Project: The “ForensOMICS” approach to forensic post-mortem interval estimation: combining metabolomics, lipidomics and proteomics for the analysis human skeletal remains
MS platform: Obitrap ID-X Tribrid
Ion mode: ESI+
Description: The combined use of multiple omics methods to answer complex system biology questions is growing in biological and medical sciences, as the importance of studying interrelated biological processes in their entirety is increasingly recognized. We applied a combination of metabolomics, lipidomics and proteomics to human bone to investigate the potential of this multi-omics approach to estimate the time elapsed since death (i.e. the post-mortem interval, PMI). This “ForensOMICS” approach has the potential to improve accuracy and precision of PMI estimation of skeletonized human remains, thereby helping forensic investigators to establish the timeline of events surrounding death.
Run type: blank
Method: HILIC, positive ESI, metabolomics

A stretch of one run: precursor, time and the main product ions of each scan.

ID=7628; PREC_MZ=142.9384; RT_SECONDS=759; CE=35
m/z (Th) & RA \\
54.961 & 60 \\
55.259 & 50 \\
59.668 & 52 \\
73.121 & 54 \\
93.467 & 53 \\
99.464 & 53 \\
118.967 & 100 \\
119.484 & 61 \\

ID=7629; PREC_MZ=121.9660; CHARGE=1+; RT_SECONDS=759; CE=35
m/z (Th) & RA \\
55.958 & 50 \\
64.899 & 44 \\
64.909 & 51 \\
93.057 & 100 \\
94.065 & 67 \\
101.008 & 45 \\
108.858 & 47 \\

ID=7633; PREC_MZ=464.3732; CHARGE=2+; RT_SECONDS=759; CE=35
m/z (Th) & RA \\
128.181 & 12 \\
138.578 & 12 \\
145.224 & 13 \\
161.564 & 11 \\
162.019 & 10 \\
164.362 & 12 \\
173.458 & 100 \\
180.385 & 11 \\
181.486 & 10 \\
195.121 & 17 \\
210.915 & 11 \\
239.908 & 12 \\
283.518 & 14 \\
343.831 & 13 \\
407.114 & 14 \\
447.403 & 28 \\
575.806 & 13 \\
894.521 & 17 \\

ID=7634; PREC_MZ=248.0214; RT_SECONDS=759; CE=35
m/z (Th) & RA \\
55.036 & 21 \\
62.762 & 17 \\
83.364 & 18 \\
101.151 & 18 \\
115.370 & 19 \\
173.459 & 100 \\
206.694 & 18 \\
215.750 & 20 \\

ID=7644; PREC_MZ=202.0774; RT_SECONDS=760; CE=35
m/z (Th) & RA \\
53.003 & 3 \\
70.942 & 3 \\
102.091 & 4 \\
116.855 & 3 \\
202.077 & 100 \\

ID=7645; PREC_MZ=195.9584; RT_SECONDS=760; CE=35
m/z (Th) & RA \\
63.407 & 17 \\
74.087 & 20 \\
125.033 & 19 \\
143.284 & 22 \\
143.823 & 21 \\
173.457 & 100 \\

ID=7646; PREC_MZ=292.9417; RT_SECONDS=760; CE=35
m/z (Th) & RA \\
101.059 & 100 \\
129.974 & 61 \\
167.117 & 64 \\
203.810 & 70 \\
263.957 & 65 \\

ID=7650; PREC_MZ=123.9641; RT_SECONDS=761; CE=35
m/z (Th) & RA \\
80.002 & 98 \\
90.884 & 100 \\

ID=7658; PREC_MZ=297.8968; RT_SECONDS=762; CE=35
m/z (Th) & RA \\
65.912 & 37 \\
73.028 & 43 \\
87.044 & 100 \\
101.021 & 38 \\
162.972 & 48 \\
171.877 & 38 \\
274.881 & 46 \\

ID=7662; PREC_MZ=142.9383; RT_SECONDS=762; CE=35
m/z (Th) & RA \\
59.938 & 92 \\
65.617 & 84 \\
66.741 & 81 \\
76.840 & 75 \\
82.706 & 82 \\
98.063 & 77 \\
102.382 & 83 \\
111.429 & 100 \\
115.562 & 83 \\
118.967 & 88 \\

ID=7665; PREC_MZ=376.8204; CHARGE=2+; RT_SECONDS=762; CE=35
m/z (Th) & RA \\
139.987 & 17 \\
142.938 & 17 \\
147.340 & 20 \\
147.349 & 22 \\
147.359 & 35 \\
147.368 & 31 \\
147.376 & 24 \\
151.796 & 17 \\
153.328 & 18 \\
173.457 & 45 \\
173.464 & 22 \\
198.896 & 25 \\
296.863 & 100 \\
356.538 & 23 \\
382.879 & 21 \\
451.944 & 22 \\
617.437 & 28 \\
700.402 & 23 \\

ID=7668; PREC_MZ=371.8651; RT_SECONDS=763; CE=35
m/z (Th) & RA \\
73.905 & 18 \\
77.971 & 16 \\
89.060 & 33 \\
101.059 & 17 \\
133.086 & 18 \\
160.835 & 15 \\
179.995 & 14 \\
200.192 & 14 \\
271.075 & 15 \\
274.881 & 100 \\
292.891 & 29 \\
310.291 & 14 \\
353.368 & 14 \\

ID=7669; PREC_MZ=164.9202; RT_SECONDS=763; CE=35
m/z (Th) & RA \\
50.557 & 81 \\
50.721 & 88 \\
53.212 & 83 \\
64.355 & 83 \\
65.594 & 92 \\
75.282 & 84 \\
78.921 & 97 \\
96.470 & 100 \\
115.559 & 88 \\
118.716 & 83 \\
132.644 & 91 \\
134.905 & 89 \\
144.620 & 84 \\

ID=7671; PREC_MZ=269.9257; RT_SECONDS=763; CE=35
m/z (Th) & RA \\
75.928 & 39 \\
100.252 & 39 \\
147.339 & 67 \\
147.349 & 60 \\
147.359 & 100 \\
147.367 & 75 \\
147.378 & 48 \\
169.101 & 39 \\
173.455 & 65 \\
173.463 & 68 \\

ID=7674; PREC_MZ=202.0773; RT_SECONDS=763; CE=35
m/z (Th) & RA \\
95.909 & 3 \\
102.091 & 4 \\
134.158 & 3 \\
148.196 & 3 \\
189.092 & 3 \\
202.077 & 100 \\

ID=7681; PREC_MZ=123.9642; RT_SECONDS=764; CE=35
m/z (Th) & RA \\
64.927 & 86 \\
77.096 & 50 \\
96.044 & 100 \\

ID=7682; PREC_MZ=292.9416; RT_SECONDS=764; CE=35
m/z (Th) & RA \\
101.060 & 100 \\
142.915 & 67 \\
278.938 & 79 \\
283.264 & 61 \\

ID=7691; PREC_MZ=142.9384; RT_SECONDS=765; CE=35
m/z (Th) & RA \\
55.054 & 93 \\
72.037 & 96 \\
73.884 & 100 \\
73.985 & 85 \\
112.867 & 79 \\
114.144 & 94 \\
119.916 & 90 \\

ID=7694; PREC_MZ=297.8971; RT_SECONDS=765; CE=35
m/z (Th) & RA \\
87.044 & 100 \\
117.127 & 30 \\
146.106 & 29 \\
273.774 & 33 \\
288.361 & 30 \\
292.875 & 36 \\

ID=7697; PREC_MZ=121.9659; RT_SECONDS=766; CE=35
m/z (Th) & RA \\
62.929 & 100 \\
80.049 & 90 \\
83.043 & 80 \\
93.057 & 98 \\

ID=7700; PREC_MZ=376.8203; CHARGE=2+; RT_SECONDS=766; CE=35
m/z (Th) & RA \\
138.990 & 13 \\
147.334 & 15 \\
147.343 & 18 \\
147.354 & 25 \\
147.362 & 27 \\
147.372 & 19 \\
147.382 & 15 \\
168.962 & 13 \\
173.457 & 33 \\
173.464 & 18 \\
187.355 & 14 \\
198.896 & 38 \\
234.808 & 14 \\
246.339 & 19 \\
278.852 & 29 \\
296.863 & 100 \\
378.849 & 16 \\
610.731 & 20 \\

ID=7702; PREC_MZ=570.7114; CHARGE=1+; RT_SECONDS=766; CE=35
m/z (Th) & RA \\
89.059 & 100 \\
112.080 & 69 \\
125.914 & 64 \\
127.902 & 55 \\
133.085 & 79 \\
157.038 & 69 \\
281.705 & 87 \\
397.701 & 61 \\
492.926 & 64 \\

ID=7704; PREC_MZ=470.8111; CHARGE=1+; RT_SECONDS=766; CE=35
m/z (Th) & RA \\
69.854 & 12 \\
70.437 & 11 \\
71.164 & 11 \\
76.769 & 12 \\
88.229 & 12 \\
91.133 & 12 \\
92.590 & 11 \\
101.680 & 11 \\
115.000 & 13 \\
117.632 & 12 \\
173.456 & 100 \\
173.465 & 37 \\
321.805 & 12 \\
390.598 & 14 \\
394.738 & 14 \\

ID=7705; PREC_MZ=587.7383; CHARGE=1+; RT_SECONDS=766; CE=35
m/z (Th) & RA \\
82.890 & 73 \\
207.225 & 100 \\
246.831 & 72 \\
249.743 & 75 \\
330.405 & 80 \\
364.890 & 88 \\
488.405 & 85 \\

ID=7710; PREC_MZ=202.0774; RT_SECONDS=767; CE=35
m/z (Th) & RA \\
81.075 & 4 \\
150.828 & 4 \\
202.077 & 100 \\

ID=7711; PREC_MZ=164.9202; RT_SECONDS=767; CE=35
m/z (Th) & RA \\
59.077 & 58 \\
76.013 & 60 \\
117.146 & 60 \\
141.186 & 65 \\
164.920 & 100 \\

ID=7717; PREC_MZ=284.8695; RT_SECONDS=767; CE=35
m/z (Th) & RA \\
57.995 & 12 \\
58.045 & 11 \\
75.035 & 10 \\
78.002 & 10 \\
87.893 & 11 \\
89.059 & 13 \\
117.855 & 12 \\
164.920 & 100 \\
216.229 & 12 \\

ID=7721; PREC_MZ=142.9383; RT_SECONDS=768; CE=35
m/z (Th) & RA \\
77.918 & 71 \\
98.052 & 79 \\
129.010 & 76 \\
142.939 & 100 \\

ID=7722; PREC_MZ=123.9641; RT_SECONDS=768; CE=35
m/z (Th) & RA \\
50.907 & 66 \\
88.046 & 86 \\
106.854 & 77 \\
112.039 & 100 \\

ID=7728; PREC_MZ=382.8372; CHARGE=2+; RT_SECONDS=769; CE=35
m/z (Th) & RA \\
113.418 & 8 \\
115.075 & 10 \\
156.000 & 8 \\
164.920 & 100 \\
173.456 & 11 \\
186.332 & 9 \\
198.281 & 8 \\
239.108 & 11 \\
264.225 & 9 \\
273.111 & 10 \\
284.869 & 41 \\
302.866 & 15 \\
343.627 & 12 \\
381.029 & 10 \\
438.008 & 9 \\
459.190 & 9 \\
523.110 & 11 \\
765.436 & 11 \\

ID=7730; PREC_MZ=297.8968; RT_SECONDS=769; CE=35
m/z (Th) & RA \\
87.044 & 100 \\
89.059 & 64 \\
106.951 & 50 \\
126.012 & 51 \\
133.053 & 60 \\
196.854 & 63 \\
274.882 & 53 \\

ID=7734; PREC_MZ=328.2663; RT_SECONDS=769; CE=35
m/z (Th) & RA \\
75.026 & 37 \\
85.938 & 14 \\
89.059 & 31 \\
93.036 & 100 \\
98.984 & 48 \\
117.073 & 29 \\
133.086 & 23 \\
140.926 & 17 \\
180.975 & 16 \\
283.174 & 26 \\
304.230 & 24 \\

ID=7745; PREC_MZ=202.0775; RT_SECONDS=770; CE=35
m/z (Th) & RA \\
52.961 & 3 \\
102.091 & 5 \\
111.977 & 3 \\
202.077 & 100 \\

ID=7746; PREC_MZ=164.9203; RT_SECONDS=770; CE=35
m/z (Th) & RA \\
75.046 & 54 \\
89.107 & 50 \\
113.995 & 49 \\
164.920 & 100 \\

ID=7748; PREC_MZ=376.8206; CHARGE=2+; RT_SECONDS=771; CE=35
m/z (Th) & RA \\
107.391 & 21 \\
114.493 & 18 \\
119.526 & 19 \\
128.342 & 21 \\
132.177 & 27 \\
147.338 & 32 \\
147.347 & 30 \\
147.357 & 46 \\
147.366 & 51 \\
147.375 & 39 \\
147.384 & 23 \\
166.185 & 26 \\
173.455 & 38 \\
173.463 & 36 \\
225.410 & 28 \\
225.870 & 25 \\
296.862 & 100 \\
320.719 & 30 \\

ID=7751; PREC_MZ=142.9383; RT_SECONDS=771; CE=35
m/z (Th) & RA \\
50.299 & 97 \\
60.829 & 89 \\
63.156 & 77 \\
73.619 & 73 \\
73.956 & 100 \\
84.588 & 89 \\
102.425 & 85 \\
102.667 & 82 \\
103.666 & 82 \\
110.939 & 74 \\
116.978 & 83 \\

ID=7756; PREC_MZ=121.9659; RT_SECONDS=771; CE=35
m/z (Th) & RA \\
62.929 & 100 \\
80.049 & 93 \\
93.057 & 67 \\
107.849 & 62 \\

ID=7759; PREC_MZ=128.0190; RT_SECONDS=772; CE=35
m/z (Th) & RA \\
53.253 & 71 \\
58.077 & 79 \\
68.321 & 74 \\
70.546 & 72 \\
78.737 & 100 \\
103.423 & 85 \\
110.487 & 79 \\
124.047 & 75 \\

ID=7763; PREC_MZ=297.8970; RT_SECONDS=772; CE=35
m/z (Th) & RA \\
68.924 & 28 \\
72.089 & 29 \\
87.044 & 100 \\
150.138 & 28 \\
217.209 & 27 \\
217.221 & 27 \\
274.881 & 36 \\

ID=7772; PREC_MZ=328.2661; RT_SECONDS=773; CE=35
m/z (Th) & RA \\
75.026 & 44 \\
89.059 & 39 \\
93.036 & 100 \\
93.039 & 18 \\
98.984 & 78 \\
116.052 & 31 \\
117.073 & 36 \\
133.085 & 22 \\
200.920 & 19 \\
262.981 & 19 \\
283.175 & 48 \\
283.937 & 21 \\
304.229 & 20 \\

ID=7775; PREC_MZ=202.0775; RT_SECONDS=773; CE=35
m/z (Th) & RA \\
81.934 & 3 \\
139.121 & 4 \\
151.931 & 3 \\
202.077 & 100 \\

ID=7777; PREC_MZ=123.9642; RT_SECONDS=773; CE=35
m/z (Th) & RA \\
55.919 & 90 \\
83.060 & 100 \\
102.861 & 91 \\

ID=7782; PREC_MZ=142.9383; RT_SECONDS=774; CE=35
m/z (Th) & RA \\
60.136 & 72 \\
64.848 & 81 \\
67.227 & 76 \\
81.095 & 76 \\
84.026 & 75 \\
109.717 & 87 \\
113.609 & 100 \\

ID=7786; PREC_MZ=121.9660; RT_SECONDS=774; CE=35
m/z (Th) & RA \\
52.163 & 54 \\
62.336 & 59 \\
62.929 & 100 \\
89.217 & 66 \\

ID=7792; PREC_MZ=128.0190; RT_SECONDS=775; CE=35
m/z (Th) & RA \\
83.897 & 55 \\
100.024 & 61 \\
105.003 & 100 \\
118.034 & 96 \\

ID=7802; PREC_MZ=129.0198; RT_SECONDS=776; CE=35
m/z (Th) & RA \\
57.062 & 83 \\
61.636 & 92 \\
71.030 & 81 \\
82.020 & 89 \\
102.386 & 100 \\

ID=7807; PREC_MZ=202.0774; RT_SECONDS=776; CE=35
m/z (Th) & RA \\
124.830 & 3 \\
155.047 & 4 \\
194.869 & 3 \\
202.077 & 100 \\

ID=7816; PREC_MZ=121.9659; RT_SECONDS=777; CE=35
m/z (Th) & RA \\
80.049 & 76 \\
83.948 & 65 \\
93.057 & 100 \\
104.050 & 63 \\
105.069 & 93 \\
115.022 & 68 \\
120.099 & 70 \\

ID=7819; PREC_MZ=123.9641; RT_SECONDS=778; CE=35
m/z (Th) & RA \\
76.994 & 86 \\
112.039 & 100 \\

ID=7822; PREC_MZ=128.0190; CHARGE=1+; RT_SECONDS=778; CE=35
m/z (Th) & RA \\
59.927 & 40 \\
66.958 & 40 \\
74.025 & 44 \\
105.003 & 100 \\
118.035 & 80 \\
128.019 & 53 \\

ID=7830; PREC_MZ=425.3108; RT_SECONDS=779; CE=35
m/z (Th) & RA \\
68.029 & 82 \\
150.967 & 88 \\
172.160 & 87 \\
252.147 & 99 \\
260.274 & 90 \\
283.877 & 90 \\
284.134 & 99 \\
321.859 & 100 \\

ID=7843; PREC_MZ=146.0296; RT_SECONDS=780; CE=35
m/z (Th) & RA \\
52.916 & 12 \\
53.952 & 13 \\
62.929 & 98 \\
86.060 & 58 \\
86.079 & 14 \\
87.063 & 100 \\
121.966 & 39 \\
122.969 & 49 \\

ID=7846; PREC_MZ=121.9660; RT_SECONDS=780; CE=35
m/z (Th) & RA \\
62.929 & 100 \\
93.057 & 67 \\
94.065 & 83 \\
102.106 & 58 \\
118.139 & 42 \\

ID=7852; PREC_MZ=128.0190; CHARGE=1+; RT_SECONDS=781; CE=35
m/z (Th) & RA \\
50.038 & 50 \\
50.076 & 46 \\
55.054 & 56 \\
86.079 & 61 \\
86.984 & 48 \\
105.003 & 100 \\
118.035 & 67 \\
128.019 & 47 \\

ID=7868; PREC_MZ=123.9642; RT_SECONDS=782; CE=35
m/z (Th) & RA \\
55.020 & 50 \\
55.997 & 62 \\
96.044 & 65 \\
105.851 & 57 \\
112.039 & 100 \\

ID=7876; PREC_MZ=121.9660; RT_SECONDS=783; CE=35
m/z (Th) & RA \\
51.027 & 46 \\
62.929 & 100 \\
73.925 & 47 \\
80.049 & 84 \\
93.057 & 73 \\

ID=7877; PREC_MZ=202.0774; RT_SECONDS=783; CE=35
m/z (Th) & RA \\
69.270 & 4 \\
82.717 & 4 \\
97.343 & 3 \\
112.939 & 3 \\
118.231 & 3 \\
173.458 & 13 \\
176.422 & 4 \\
196.454 & 4 \\
202.077 & 100 \\

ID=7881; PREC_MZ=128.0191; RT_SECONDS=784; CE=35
m/z (Th) & RA \\
66.012 & 84 \\
66.669 & 87 \\
93.406 & 86 \\
99.661 & 74 \\
113.668 & 80 \\
128.019 & 100 \\

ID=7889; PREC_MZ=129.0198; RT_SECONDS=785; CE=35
m/z (Th) & RA \\
50.075 & 95 \\
54.929 & 88 \\
60.098 & 88 \\
65.016 & 93 \\
90.384 & 100 \\
98.509 & 92 \\
107.708 & 91 \\

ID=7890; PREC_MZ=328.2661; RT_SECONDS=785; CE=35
m/z (Th) & RA \\
62.013 & 15 \\
64.062 & 17 \\
67.096 & 16 \\
68.045 & 14 \\
75.026 & 50 \\
89.059 & 38 \\
93.036 & 100 \\
98.984 & 50 \\
101.001 & 16 \\
117.073 & 31 \\
133.085 & 18 \\
156.977 & 16 \\
168.077 & 17 \\
283.174 & 22 \\
304.230 & 25 \\
304.972 & 18 \\
328.267 & 16 \\
